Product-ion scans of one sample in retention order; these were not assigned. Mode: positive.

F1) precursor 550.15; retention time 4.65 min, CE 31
strong (>30%): 221.14 270.80 295.57 314.74 317.82 328.56 329.35 339.57 344.02 350.73 354.80 361.55 363.47 372.40 377.08 383.63 390.07 398.53 407.29 416.40 525.51 534.55

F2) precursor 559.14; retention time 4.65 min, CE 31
strong (>30%): 221.09 295.66 300.18 306.86 317.73 320.57 328.70 339.69 350.77 354.72 361.64 363.47 372.50 377.01 381.17 383.69 388.20 389.86 394.61 398.75 534.54 543.29

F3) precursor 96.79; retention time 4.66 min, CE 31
strong (>30%): 55.11 69.02 79.08
medium (5-30%): 97.17
weak (<5%): 67.29

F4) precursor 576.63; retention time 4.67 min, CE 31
strong (>30%): 221.22 306.47 317.67 328.53 329.38 339.70 344.06 349.86 350.70 354.95 361.60 363.35 372.38 381.11 383.79 389.74 394.88 398.48 416.46 442.73 560.85 564.27

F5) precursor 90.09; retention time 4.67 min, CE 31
strong (>30%): 62.01 72.12
medium (5-30%): 61.08
weak (<5%): 58.42 73.17

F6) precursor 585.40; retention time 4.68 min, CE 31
strong (>30%): 221.19 285.51 300.30 317.64 328.34 329.24 335.19 339.69 344.03 349.60 350.75 354.54 361.63 363.46 365.73 372.82 381.07 383.64 394.72 398.68 416.10 569.63

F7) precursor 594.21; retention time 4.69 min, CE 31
strong (>30%): 221.14 285.66 300.14 306.70 317.69 328.58 329.49 335.09 339.71 344.03 350.67 354.89 361.80 363.46 365.98 372.44 383.54 389.91 398.68 427.80 569.56 578.54

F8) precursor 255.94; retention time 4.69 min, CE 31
strong (>30%): 239.15

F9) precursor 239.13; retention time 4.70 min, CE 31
strong (>30%): 147.13 175.16
medium (5-30%): 133.13 148.16 176.25 188.16 221.05
weak (<5%): 134.23 179.16 206.11 222.22

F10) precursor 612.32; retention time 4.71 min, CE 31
strong (>30%): 221.05 229.71 295.63 300.21 306.85 317.63 328.60 339.60 344.03 349.75 350.73 354.85 361.66 365.90 372.30 373.08 376.94 393.36 394.53 398.74 590.72 596.18

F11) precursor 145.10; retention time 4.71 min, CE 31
strong (>30%): 85.11 127.05
medium (5-30%): 86.15
weak (<5%): 99.04 103.11

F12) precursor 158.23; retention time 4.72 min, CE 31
strong (>30%): 102.10
medium (5-30%): 116.12
weak (<5%): 57.16 103.15 158.22

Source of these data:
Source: Rattus norvegicus
MS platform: Thermo Q Exactive Orbitrap
Study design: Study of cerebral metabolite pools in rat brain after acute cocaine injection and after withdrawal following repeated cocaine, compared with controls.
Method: positive mode, reversed phase C18-PFP
Material: brain tissue
Sample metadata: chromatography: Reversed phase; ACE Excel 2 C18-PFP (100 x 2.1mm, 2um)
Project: Cocaine administration and withdrawal
Repository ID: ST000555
